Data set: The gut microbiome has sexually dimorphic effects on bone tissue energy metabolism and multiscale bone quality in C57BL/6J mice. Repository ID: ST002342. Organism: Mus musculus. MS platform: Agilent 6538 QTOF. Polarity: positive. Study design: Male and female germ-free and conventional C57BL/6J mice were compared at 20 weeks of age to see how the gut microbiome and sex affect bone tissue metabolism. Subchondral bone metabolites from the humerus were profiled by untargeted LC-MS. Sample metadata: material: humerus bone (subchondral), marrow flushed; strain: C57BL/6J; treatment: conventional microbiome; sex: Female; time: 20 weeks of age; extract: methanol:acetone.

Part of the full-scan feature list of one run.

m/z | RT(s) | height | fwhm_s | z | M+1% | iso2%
100.109 | 11 | 3.5e4 | 42 | 1 | 8 | -
158.959 | 11 | 2.6e4 | 41 | - | - | -
103.127 | 11 | 2.1e4 | 42 | - | - | -
103.952 | 12 | 9.9e4 | 42 | 1 | 2 | -
150.123 | 12 | 2.1e4 | 41 | - | - | -
294.932 | 12 | 1.9e4 | 40 | - | - | -
362.917 | 12 | 1.1e4 | 14 | - | - | -
217.097 | 12 | 6.9e3 | 8 | - | - | -
108.077 | 14 | 1.1e4 | 41 | - | - | -
162.047 | 14 | 6.5e3 | 41 | - | - | -
132.984 | 15 | 8.7e3 | 41 | - | - | -
566.880 | 15 | 6.9e3 | 36 | - | - | -
121.086 | 15 | 6.3e3 | 41 | - | - | -
138.097 | 16 | 1.4e4 | 12 | - | - | -
135.001 | 16 | 9.7e3 | 40 | - | - | -
634.865 | 16 | 7.5e3 | 37 | - | - | -
212.140 | 18 | 7.9e3 | 43 | - | - | -
430.908 | 19 | 9.0e3 | 33 | - | - | -
134.093 | 19 | 6.7e3 | 42 | - | - | -
214.136 | 20 | 7.6e3 | 41 | - | - | -
162.123 | 23 | 1.1e4 | 41 | - | - | -
138.101 | 23 | 1.1e4 | 34 | - | - | -
148.110 | 23 | 8.7e3 | 41 | - | - | -
137.110 | 25 | 9.7e3 | 41 | - | - | -
226.152 | 25 | 8.1e3 | 42 | - | - | -
184.977 | 25 | 7.6e3 | 33 | - | - | -
217.103 | 25 | 6.9e3 | 22 | - | - | -
362.924 | 26 | 9.4e3 | 33 | - | - | -
120.983 | 26 | 5.9e3 | 40 | - | - | -
217.097 | 31 | 7.4e3 | 29 | - | - | -
261.128 | 35 | 1.0e4 | 35 | - | - | -
295.087 | 38 | 6.3e3 | 41 | - | - | -
118.120 | 41 | 6.0e3 | 42 | - | - | -
162.992 | 42 | 9.0e3 | 26 | - | - | -
659.281 | 50 | 5.9e4 | 5 | - | - | -
553.251 | 50 | 4.9e4 | 4 | - | - | -
425.281 | 50 | 1.8e4 | 5 | - | - | -
453.312 | 50 | 1.8e4 | 5 | - | - | -
686.434 | 50 | 1.3e4 | 5 | - | - | -
419.179 | 52 | 4.3e4 | 5 | - | - | -
343.216 | 52 | 1.7e4 | 7 | - | - | -
521.299 | 53 | 9.3e4 | 4 | - | - | -
398.235 | 53 | 5.2e4 | 5 | - | - | -
433.251 | 53 | 2.7e4 | 5 | - | - | -
460.262 | 59 | 1.1e6 | 5 | - | - | -
625.385 | 60 | 3.6e6 | 5 | 1 | 33 | 7
581.354 | 60 | 3.0e6 | 4 | 1 | 32 | -
537.333 | 60 | 2.1e6 | 5 | 1 | 29 | -
493.306 | 60 | 1.3e6 | 5 | 1 | 28 | -
851.391 | 60 | 1.0e6 | 7 | 1 | 52 | 16
648.459 | 60 | 9.6e5 | 5 | 1 | 38 | -
560.407 | 60 | 9.5e5 | 5 | 1 | 33 | -
415.208 | 60 | 9.5e5 | 5 | 1 | 26 | -
576.401 | 60 | 7.8e5 | 5 | 1 | 35 | -
516.380 | 60 | 5.4e5 | 5 | 1 | 34 | -
449.279 | 60 | 4.8e5 | 5 | 1 | 27 | -
532.379 | 60 | 4.1e5 | 5 | 1 | 34 | -
605.438 | 60 | 3.8e5 | 5 | - | - | -
119.082 | 60 | 2.4e5 | 5 | - | - | -
103.952 | 60 | 1.5e5 | 7 | - | - | -
405.255 | 60 | 1.5e5 | 5 | - | - | -
488.352 | 60 | 1.5e5 | 4 | - | - | -
595.374 | 60 | 1.3e5 | 4 | - | - | -
597.336 | 60 | 1.1e5 | 19 | - | - | -
551.346 | 60 | 8.1e4 | 7 | - | - | -
105.951 | 60 | 6.8e4 | 5 | - | - | -
553.308 | 60 | 5.9e4 | 5 | - | - | -
669.410 | 61 | 2.3e6 | 7 | 1 | 36 | 8
437.183 | 61 | 1.5e6 | 11 | 1 | 26 | 4
245.133 | 61 | 9.8e5 | 7 | 1 | 11 | -
620.428 | 61 | 9.6e5 | 5 | 1 | 35 | 8
683.421 | 61 | 1.7e5 | 7 | 1 | 36 | -
641.358 | 61 | 1.5e5 | 7 | - | - | -
639.395 | 61 | 1.2e5 | 7 | - | - | -
100.109 | 61 | 7.1e4 | 10 | - | - | -
150.123 | 61 | 5.9e4 | 5 | - | - | -
664.453 | 63 | 8.4e5 | 7 | 1 | 37 | 9
289.155 | 63 | 7.2e5 | 10 | 1 | 14 | -
124.086 | 63 | 5.6e5 | 7 | 1 | 9 | -
685.386 | 63 | 2.1e5 | 7 | 1 | 34 | -
136.110 | 63 | 1.4e5 | 11 | - | - | -
488.290 | 63 | 1.3e5 | 15 | 1 | 35 | -
720.515 | 63 | 5.7e4 | 7 | - | - | -
122.095 | 64 | 4.4e5 | 12 | - | - | -
453.164 | 64 | 8.7e4 | 15 | - | - | -
727.449 | 65 | 9.5e4 | 10 | 1 | 43 | -
722.495 | 65 | 4.3e4 | 8 | - | - | -
713.437 | 67 | 1.1e6 | 12 | 1 | 39 | 10
708.476 | 67 | 4.5e5 | 10 | 1 | 42 | 11
102.127 | 67 | 4.3e5 | 16 | 1 | 7 | -
729.410 | 67 | 2.2e5 | 8 | 1 | 38 | 17
312.230 | 67 | 1.2e5 | 12 | - | - | -
764.539 | 67 | 3.3e4 | 5 | - | - | -
737.510 | 68 | 2.4e5 | 8 | - | - | -
231.117 | 68 | 3.3e4 | 11 | - | - | -
560.407 | 71 | 5.5e5 | 11 | 1 | 34 | 7
628.336 | 71 | 1.7e5 | 25 | 1 | 35 | 9
574.424 | 71 | 2.3e4 | 7 | - | - | -
773.431 | 72 | 1.0e5 | 10 | 1 | 46 | -
794.551 | 72 | 4.8e4 | 15 | 1 | 44 | -
766.521 | 72 | 2.7e4 | 12 | - | - | -
772.483 | 72 | 1.9e4 | 5 | - | - | -
757.458 | 74 | 4.1e5 | 18 | 1 | 42 | 11
752.509 | 74 | 2.4e5 | 8 | - | - | -
754.513 | 74 | 2.7e4 | 5 | - | - | -
598.340 | 74 | 2.5e4 | 11 | - | - | -
780.536 | 75 | 5.3e5 | 12 | 1 | 42 | 11
243.117 | 75 | 3.4e4 | 14 | - | - | -
604.438 | 76 | 1.2e6 | 10 | 1 | 35 | 8
618.446 | 76 | 4.4e4 | 11 | 1 | 42 | -
192.155 | 78 | 4.4e5 | 29 | 1 | 11 | -
174.143 | 78 | 2.1e5 | 27 | - | - | -
156.135 | 78 | 3.3e4 | 27 | - | - | -
639.404 | 78 | 2.1e4 | 8 | - | - | -
648.459 | 79 | 1.9e6 | 8 | 1 | 37 | 8
662.473 | 79 | 9.5e4 | 8 | 1 | 39 | -
356.256 | 79 | 9.0e4 | 16 | 1 | 21 | -
134.113 | 79 | 5.3e4 | 20 | - | - | -
116.102 | 79 | 2.9e4 | 25 | - | - | -
121.037 | 79 | 2.4e4 | 14 | - | - | -
175.150 | 79 | 2.4e4 | 20 | - | - | -
839.580 | 79 | 2.2e4 | 5 | - | - | -
400.250 | 79 | 2.1e4 | 14 | - | - | -
634.445 | 79 | 2.1e4 | 7 | - | - | -
262.196 | 79 | 1.7e4 | 8 | - | - | -
298.220 | 79 | 1.6e4 | 11 | - | - | -
138.097 | 80 | 4.4e4 | 7 | - | - | -
622.431 | 80 | 2.6e4 | 8 | - | - | -
116.106 | 80 | 2.6e4 | 15 | - | - | -
444.272 | 80 | 2.2e4 | 16 | - | - | -
275.107 | 80 | 2.1e4 | 15 | - | - | -
600.460 | 80 | 1.9e4 | 5 | - | - | -
824.562 | 82 | 3.6e5 | 11 | 1 | 45 | 12
706.497 | 82 | 8.0e4 | 11 | 1 | 47 | -
706.506 | 83 | 8.6e4 | 7 | 1 | 44 | -
817.457 | 83 | 5.9e4 | 38 | 1 | 45 | -
321.123 | 83 | 2.1e4 | 19 | - | - | -
342.244 | 83 | 1.9e4 | 12 | - | - | -
692.488 | 84 | 1.4e6 | 11 | 1 | 39 | 10
669.410 | 84 | 6.6e5 | 8 | 1 | 35 | 8
664.453 | 84 | 5.2e5 | 8 | 1 | 38 | 9
214.136 | 84 | 3.7e5 | 40 | 1 | 12 | -
685.386 | 84 | 1.7e5 | 8 | 1 | 39 | 14
683.430 | 84 | 3.8e4 | 7 | - | - | -
289.036 | 84 | 2.4e4 | 31 | - | - | -
644.488 | 84 | 1.7e4 | 7 | - | - | -
488.298 | 84 | 1.6e4 | 20 | - | - | -
333.182 | 86 | 4.6e4 | 19 | - | - | -
319.132 | 86 | 3.2e4 | 22 | - | - | -
275.141 | 86 | 2.4e4 | 16 | - | - | -
173.076 | 87 | 4.0e4 | 25 | - | - | -
750.525 | 89 | 5.8e4 | 18 | 1 | 47 | -
727.449 | 90 | 5.1e4 | 12 | 1 | 41 | -
722.495 | 90 | 3.7e4 | 11 | - | - | -
174.010 | 90 | 2.9e4 | 25 | - | - | -
743.425 | 90 | 1.3e4 | 7 | - | - | -
736.510 | 91 | 7.5e5 | 18 | 1 | 39 | 10
713.437 | 91 | 7.3e5 | 11 | 1 | 39 | 9
708.485 | 91 | 4.3e5 | 12 | 1 | 42 | 11
729.410 | 91 | 1.7e5 | 12 | 1 | 37 | 15
195.117 | 91 | 1.8e4 | 18 | - | - | -
688.513 | 91 | 1.0e4 | 10 | - | - | -
319.169 | 93 | 2.3e4 | 14 | - | - | -
841.566 | 93 | 2.1e4 | 12 | - | - | -
386.230 | 93 | 1.1e4 | 11 | - | - | -
861.487 | 94 | 2.8e4 | 20 | 1 | 45 | -
217.103 | 95 | 6.5e5 | 27 | 1 | 10 | 2
363.155 | 95 | 2.1e4 | 35 | - | - | -
465.222 | 97 | 1.0e4 | 10 | - | - | -
766.521 | 98 | 2.7e4 | 16 | 1 | 44 | -
795.552 | 98 | 1.6e4 | 12 | - | - | -
245.133 | 98 | 7.8e3 | 34 | - | - | -
773.440 | 99 | 1.1e5 | 16 | 1 | 43 | 17
771.478 | 99 | 5.3e4 | 14 | 1 | 44 | -
787.450 | 99 | 1.2e4 | 10 | - | - | -
532.323 | 99 | 6.7e3 | 14 | - | - | -
757.458 | 101 | 6.0e5 | 12 | 1 | 42 | 10
752.509 | 101 | 2.8e5 | 14 | 1 | 44 | 11
825.451 | 101 | 1.0e4 | 10 | - | - | -
783.542 | 101 | 9.0e3 | 10 | - | - | -
732.542 | 102 | 7.6e3 | 11 | - | - | -
363.189 | 104 | 6.7e3 | 7 | - | - | -
304.292 | 104 | 5.8e3 | 7 | - | - | -
340.355 | 105 | 3.5e4 | 26 | 1 | 28 | -
838.583 | 106 | 1.6e4 | 25 | 1 | 59 | -
160.127 | 106 | 8.8e3 | 46 | - | - | -
332.325 | 106 | 7.9e3 | 18 | - | - | -
435.215 | 106 | 7.4e3 | 12 | - | - | -
102.088 | 108 | 6.7e4 | 64 | - | - | -
312.322 | 108 | 1.5e4 | 26 | - | - | -
430.259 | 108 | 6.3e3 | 15 | - | - | -
884.587 | 109 | 1.8e4 | 40 | - | - | -
810.551 | 109 | 1.5e4 | 18 | 1 | 48 | -
284.290 | 109 | 1.2e4 | 26 | - | - | -
509.252 | 109 | 9.4e3 | 16 | - | - | -
905.511 | 109 | 8.2e3 | 16 | - | - | -
831.477 | 109 | 6.0e3 | 7 | - | - | -
796.533 | 110 | 1.3e5 | 18 | 1 | 47 | 15
815.500 | 110 | 4.0e4 | 15 | 1 | 50 | -
801.487 | 112 | 4.2e5 | 14 | 1 | 44 | 12
819.467 | 112 | 1.0e4 | 18 | - | - | -
869.476 | 112 | 7.2e3 | 8 | - | - | -
135.001 | 114 | 1.4e4 | 53 | - | - | -
753.492 | 114 | 1.3e4 | 7 | - | - | -
240.149 | 114 | 9.5e3 | 10 | - | - | -
230.245 | 114 | 8.9e3 | 29 | - | - | -
239.142 | 116 | 7.1e4 | 16 | - | - | -
123.054 | 116 | 2.9e4 | 10 | - | - | -
139.104 | 116 | 6.2e3 | 5 | - | - | -
284.203 | 117 | 7.1e4 | 15 | 1 | 17 | -
197.001 | 117 | 4.1e4 | 16 | - | - | -
912.616 | 117 | 2.6e4 | 35 | 1 | 55 | -
203.011 | 117 | 1.9e4 | 29 | - | - | -
882.602 | 119 | 1.4e4 | 11 | 1 | 55 | -
286.971 | 119 | 8.7e3 | 19 | - | - | -
479.241 | 119 | 7.4e3 | 5 | - | - | -
218.982 | 120 | 2.6e4 | 20 | - | - | -
407.182 | 120 | 2.3e4 | 25 | - | - | -
354.958 | 120 | 1.0e4 | 16 | - | - | -
553.275 | 120 | 9.6e3 | 14 | - | - | -
130.155 | 120 | 7.6e3 | 23 | - | - | -
854.570 | 120 | 7.6e3 | 10 | - | - | -
868.586 | 121 | 9.5e4 | 12 | 1 | 49 | 14
840.558 | 121 | 4.8e4 | 42 | 1 | 48 | 18
859.529 | 121 | 3.6e4 | 12 | 1 | 47 | -
956.642 | 121 | 1.0e4 | 12 | - | - | -
845.516 | 123 | 3.4e5 | 10 | 1 | 45 | 13
116.106 | 123 | 1.9e4 | 33 | - | - | -
270.975 | 123 | 9.0e3 | 31 | - | - | -
153.039 | 123 | 8.8e3 | 18 | - | - | -
434.250 | 124 | 5.5e4 | 8 | 2 | 43 | -
928.607 | 124 | 6.5e3 | 11 | - | - | -
261.128 | 125 | 2.0e6 | 19 | 1 | 10 | 2
797.515 | 125 | 1.6e4 | 10 | - | - | -
451.205 | 125 | 1.5e4 | 10 | - | - | -
301.122 | 125 | 7.7e3 | 16 | - | - | -
261.470 | 125 | 7.3e3 | 10 | - | - | -
362.924 | 127 | 1.8e4 | 30 | - | - | -
498.891 | 127 | 1.4e4 | 27 | - | - | -
634.865 | 127 | 1.1e4 | 26 | - | - | -
328.230 | 128 | 3.3e4 | 15 | - | - | -
430.908 | 128 | 2.4e4 | 29 | - | - | -
906.818 | 128 | 7.4e3 | 10 | - | - | -
226.948 | 129 | 1.2e5 | 33 | - | - | -
307.156 | 129 | 2.2e4 | 16 | - | - | -
451.212 | 129 | 1.7e4 | 18 | - | - | -
283.172 | 129 | 1.6e4 | 15 | - | - | -
566.880 | 129 | 1.4e4 | 27 | - | - | -
294.932 | 129 | 1.0e4 | 54 | - | - | -
608.866 | 129 | 8.3e3 | 22 | - | - | -
903.555 | 131 | 3.1e4 | 11 | 1 | 52 | -
702.859 | 131 | 1.2e4 | 23 | - | - | -
838.824 | 131 | 9.8e3 | 25 | - | - | -
463.274 | 132 | 2.3e4 | 14 | 2 | 57 | -
885.584 | 132 | 1.2e4 | 37 | - | - | -
770.841 | 132 | 8.9e3 | 23 | - | - | -
597.302 | 132 | 7.1e3 | 11 | - | - | -
889.538 | 134 | 2.2e5 | 11 | 1 | 44 | 13
456.264 | 134 | 1.6e5 | 11 | 2 | 44 | -
116.102 | 134 | 2.4e4 | 11 | - | - | -
212.140 | 134 | 1.6e4 | 44 | - | - | -
216.918 | 134 | 1.5e4 | 44 | - | - | -
453.786 | 134 | 8.7e3 | 7 | - | - | -
454.283 | 135 | 1.4e4 | 11 | - | - | -
104.990 | 135 | 1.0e4 | 14 | - | - | -
104.229 | 135 | 8.9e3 | 5 | - | - | -
305.154 | 136 | 1.0e6 | 16 | 1 | 13 | -
120.101 | 136 | 4.5e4 | 27 | - | - | -
118.120 | 136 | 3.7e4 | 72 | - | - | -
841.536 | 136 | 1.3e4 | 7 | - | - | -
192.213 | 136 | 1.1e4 | 50 | - | - | -
432.267 | 136 | 1.1e4 | 10 | - | - | -
203.046 | 136 | 8.8e3 | 14 | - | - | -
192.237 | 136 | 6.0e3 | 8 | - | - | -
137.106 | 138 | 3.2e4 | 84 | - | - | -
104.257 | 138 | 8.7e3 | 18 | - | - | -
104.275 | 138 | 8.0e3 | 25 | - | - | -
104.328 | 139 | 6.7e3 | 12 | - | - | -
977.593 | 140 | 2.0e4 | 27 | 1 | 58 | -
226.152 | 140 | 1.4e4 | 31 | - | - | -
651.855 | 140 | 8.0e3 | 22 | - | - | -
162.109 | 140 | 7.2e3 | 12 | - | - | -
166.128 | 142 | 8.8e3 | 42 | - | - | -
855.820 | 142 | 7.5e3 | 19 | - | - | -
485.282 | 143 | 4.0e4 | 11 | 2 | 49 | -
158.959 | 143 | 3.2e4 | 44 | - | - | -
947.577 | 143 | 1.3e4 | 30 | 1 | 58 | -
495.231 | 143 | 1.2e4 | 19 | - | - | -
583.873 | 143 | 9.0e3 | 26 | - | - | -
787.831 | 143 | 8.9e3 | 20 | - | - | -
923.803 | 143 | 6.7e3 | 15 | - | - | -
478.275 | 144 | 1.9e5 | 12 | 2 | 51 | -
933.562 | 144 | 7.6e4 | 26 | 1 | 48 | 17
476.292 | 144 | 2.6e4 | 25 | 2 | 44 | -
475.799 | 144 | 2.3e4 | 14 | - | - | -
447.901 | 144 | 1.4e4 | 22 | - | - | -
200.950 | 144 | 1.0e4 | 23 | - | - | -
515.882 | 144 | 9.5e3 | 29 | - | - | -
804.819 | 144 | 6.9e3 | 15 | - | - | -
928.606 | 146 | 9.7e3 | 8 | 1 | 69 | -
719.843 | 146 | 8.0e3 | 20 | - | - | -
131.959 | 146 | 8.0e3 | 8 | - | - | -
949.537 | 146 | 7.7e3 | 5 | - | - | -
872.807 | 146 | 6.1e3 | 11 | - | - | -
454.276 | 147 | 2.1e4 | 23 | 2 | 53 | -
379.913 | 147 | 9.2e3 | 25 | - | - | -
736.831 | 147 | 6.5e3 | 10 | - | - | -
349.176 | 149 | 5.2e5 | 16 | - | - | -
103.952 | 149 | 2.0e5 | 37 | 1 | 3 | 46
350.184 | 149 | 7.8e4 | 16 | - | - | -
351.180 | 149 | 1.6e4 | 12 | - | - | -
372.252 | 149 | 1.5e4 | 15 | - | - | -
228.118 | 149 | 1.1e4 | 25 | - | - | -
539.262 | 149 | 7.6e3 | 19 | - | - | -
139.117 | 149 | 5.7e3 | 15 | - | - | -
365.153 | 150 | 2.9e4 | 11 | - | - | -
327.197 | 150 | 1.8e4 | 15 | - | - | -
344.222 | 150 | 1.2e4 | 14 | - | - | -
668.844 | 150 | 6.0e3 | 11 | - | - | -
123.088 | 151 | 8.5e5 | 14 | - | - | -
243.936 | 151 | 4.5e4 | 23 | - | - | -
175.952 | 151 | 7.8e3 | 12 | - | - | -
600.860 | 151 | 7.7e3 | 15 | - | - | -
124.160 | 151 | 6.8e3 | 5 | - | - | -
122.160 | 151 | 5.8e3 | 7 | - | - | -
104.104 | 153 | 3.1e6 | 45 | 1 | 5 | -
107.965 | 153 | 6.0e4 | 16 | - | - | -
464.885 | 153 | 8.1e3 | 15 | - | - | -
260.925 | 153 | 7.5e3 | 5 | - | - | -
507.300 | 154 | 2.2e4 | 30 | 2 | 61 | -
162.123 | 154 | 1.9e4 | 124 | - | - | -
162.109 | 155 | 1.0e4 | 33 | - | - | -
504.820 | 155 | 7.4e3 | 7 | - | - | -
184.089 | 155 | 6.0e3 | 10 | - | - | -
500.290 | 157 | 1.1e5 | 26 | 2 | 52 | -
497.812 | 157 | 3.7e4 | 10 | 2 | 73 | -
150.123 | 157 | 3.0e4 | 129 | - | - | -
192.121 | 157 | 1.1e4 | 25 | - | - | -
508.280 | 158 | 3.3e4 | 10 | 2 | 56 | -
993.567 | 158 | 1.2e4 | 8 | - | - | -
222.164 | 158 | 6.9e3 | 65 | - | - | -
371.219 | 159 | 1.7e4 | 16 | - | - | -
316.206 | 159 | 1.3e4 | 11 | - | - | -
242.922 | 159 | 8.5e3 | 14 | - | - | -
495.827 | 159 | 7.5e3 | 20 | - | - | -
294.221 | 159 | 7.4e3 | 8 | - | - | -
393.206 | 161 | 4.0e5 | 15 | 1 | 19 | 4
148.110 | 161 | 1.7e4 | 125 | - | - | -
453.164 | 161 | 1.1e4 | 27 | - | - | -
316.980 | 161 | 9.1e3 | 14 | - | - | -
484.279 | 161 | 8.0e3 | 5 | - | - | -
473.813 | 161 | 7.5e3 | 5 | - | - | -
409.178 | 162 | 1.4e5 | 11 | 1 | 17 | 11
181.007 | 162 | 4.9e4 | 20 | - | - | -
388.249 | 162 | 3.5e4 | 14 | 1 | 22 | -
202.987 | 162 | 1.9e4 | 15 | - | - | -
416.278 | 162 | 1.5e4 | 14 | - | - | -
134.093 | 165 | 1.6e4 | 114 | - | - | -
313.048 | 165 | 7.3e3 | 15 | - | - | -
196.982 | 166 | 1.1e4 | 14 | - | - | -
554.364 | 166 | 7.1e3 | 12 | - | - | -
529.310 | 168 | 1.7e4 | 29 | 2 | 57 | -
140.103 | 168 | 1.6e4 | 14 | - | - | -
526.833 | 168 | 7.7e3 | 20 | 2 | 60 | -
259.909 | 168 | 6.6e3 | 33 | - | - | -
537.801 | 168 | 6.2e3 | 7 | - | - | -
548.842 | 168 | 5.8e3 | 12 | - | - | -
137.041 | 169 | 7.4e4 | 22 | - | - | -
159.025 | 169 | 2.5e4 | 18 | - | - | -
583.285 | 169 | 6.3e3 | 20 | - | - | -
522.300 | 170 | 5.8e4 | 23 | 2 | 52 | -
530.287 | 170 | 2.8e4 | 19 | 2 | 60 | -
519.823 | 170 | 2.3e4 | 23 | - | - | -
319.132 | 170 | 1.3e4 | 23 | - | - | -
541.841 | 170 | 9.0e3 | 8 | - | - | -
291.062 | 170 | 8.7e3 | 15 | - | - | -
1021.617 | 170 | 6.9e3 | 8 | - | - | -
139.910 | 170 | 6.1e3 | 15 | - | - | -
138.101 | 172 | 1.2e5 | 89 | - | - | -
108.077 | 172 | 3.4e4 | 116 | - | - | -
933.564 | 172 | 6.5e3 | 10 | - | - | -
124.086 | 173 | 9.9e5 | 83 | 1 | 8 | -
432.274 | 173 | 3.2e4 | 12 | 1 | 22 | -
498.301 | 173 | 2.0e4 | 15 | - | - | -
506.290 | 173 | 9.3e3 | 19 | - | - | -
437.227 | 174 | 3.0e5 | 14 | 1 | 22 | 4
453.201 | 174 | 1.2e5 | 14 | 1 | 20 | 10
460.307 | 174 | 2.1e4 | 14 | - | - | -
152.115 | 174 | 1.6e4 | 86 | - | - | -
166.128 | 174 | 1.1e4 | 41 | - | - | -
217.097 | 174 | 7.4e3 | 11 | - | - | -
576.376 | 178 | 8.3e3 | 10 | - | - | -
584.369 | 180 | 9.0e3 | 11 | - | - | -
551.322 | 181 | 1.3e4 | 22 | 2 | 60 | -
139.104 | 181 | 1.2e4 | 78 | - | - | -
559.312 | 181 | 7.3e3 | 20 | - | - | -
380.008 | 181 | 6.3e3 | 19 | - | - | -
205.063 | 183 | 1.4e5 | 20 | 1 | 7 | -
363.155 | 183 | 3.9e4 | 18 | - | - | -
544.313 | 183 | 3.5e4 | 20 | 2 | 62 | -
